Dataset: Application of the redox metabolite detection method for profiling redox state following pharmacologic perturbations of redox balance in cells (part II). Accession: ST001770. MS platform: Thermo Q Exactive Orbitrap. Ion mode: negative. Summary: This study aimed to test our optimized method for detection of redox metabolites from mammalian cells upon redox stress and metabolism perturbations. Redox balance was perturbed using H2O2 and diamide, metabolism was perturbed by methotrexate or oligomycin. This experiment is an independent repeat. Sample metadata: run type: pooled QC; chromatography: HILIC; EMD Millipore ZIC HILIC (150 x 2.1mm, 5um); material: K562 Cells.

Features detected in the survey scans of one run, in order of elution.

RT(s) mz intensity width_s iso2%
852 213.085 2.4e5 30 -
852 271.081 2.1e5 25 10
852 565.295 2.1e5 15 -
852 87.009 1.8e5 98 -
852 445.194 1.7e5 20 -
852 619.308 1.6e5 15 -
852 145.014 1.2e5 35 -
852 384.193 1.1e5 22 -
852 151.040 1.0e5 365 -
852 489.159 9.2e4 25 -
852 717.426 9.1e4 15 -
852 543.296 8.4e4 14 25
852 641.292 8.1e4 15 -
852 196.985 4.8e4 359 -
852 581.260 4.8e4 17 -
852 435.171 4.6e4 23 -
852 913.518 4.4e4 11 -
852 293.051 4.3e4 35 -
852 663.270 4.2e4 15 -
852 475.164 4.0e4 25 -
852 665.243 3.4e4 11 -
852 837.382 3.4e4 17 -
854 178.060 3.8e5 30 -
854 293.063 3.1e5 34 -
854 169.098 2.4e5 33 -
854 173.097 1.6e5 17 -
854 295.034 1.0e5 36 -
854 115.004 9.7e4 114 -
854 173.111 9.4e4 22 -
854 761.389 6.0e4 17 -
854 188.020 5.7e4 35 -
854 173.115 5.5e4 11 -
854 433.175 5.1e4 19 -
854 213.186 4.3e4 223 -
854 195.051 3.8e4 37 -
854 309.029 3.5e4 26 -
856 147.030 3.9e5 81 -
856 80.965 1.9e5 66 -
856 183.113 1.1e5 22 -
856 154.062 1.0e5 35 -
856 71.014 9.9e4 361 -
856 407.145 7.9e4 24 -
856 133.087 6.0e4 120 -
856 112.988 4.8e4 11 -
856 236.125 4.5e4 41 -
856 143.035 3.9e4 151 -
856 447.138 3.4e4 12 -
856 132.080 3.4e4 17 -
856 190.036 3.4e4 35 -
858 258.082 5.1e4 26 -
858 221.118 4.6e4 26 -
858 163.025 3.5e4 24 -
860 294.135 7.8e4 48 -
861 235.122 2.8e5 132 -
861 253.077 1.5e5 38 -
861 170.997 1.3e5 33 -
861 78.959 8.3e4 15 -
861 207.139 4.3e4 103 -
862 235.079 2.7e5 38 -
862 301.051 1.4e5 26 -
863 315.046 1.1e5 39 -
863 421.227 1.0e5 137 -
863 279.069 9.1e4 37 -
863 337.028 5.1e4 21 -
863 171.067 5.0e4 357 -
863 315.033 4.5e4 41 -
865 129.020 3.3e5 81 -
865 331.011 3.9e4 17 -
865 287.053 3.5e4 25 -
865 112.988 3.4e4 20 -
867 89.025 3.6e5 55 -
869 83.014 3.9e4 96 -
869 341.044 3.9e4 16 -
872 264.952 3.5e4 99 -
874 216.929 4.9e4 107 -
876 213.982 9.3e4 22 -
882 116.929 1.1e5 63 -
882 194.906 8.8e4 70 -
882 187.120 5.1e4 22 -
882 116.960 3.5e4 147 -
885 96.970 3.9e5 7 -
885 221.155 4.6e4 49 -
887 258.892 6.0e4 130 -
889 312.173 3.4e4 10 -
891 198.924 4.9e4 164 -
898 158.944 1.1e5 258 -
898 280.874 4.8e4 82 -
898 204.913 4.7e4 138 -
900 311.169 1.4e5 278 -
900 136.950 6.7e4 63 -
902 192.920 9.8e4 166 -
902 118.952 8.1e4 221 -
904 115.077 3.7e5 33 -
904 122.968 2.2e5 88 -
904 282.907 4.0e4 81 -
904 346.846 3.8e4 48 -
907 176.942 1.1e5 239 -
907 169.087 3.7e4 55 -
911 238.949 4.3e4 48 -
913 100.986 2.5e5 44 -
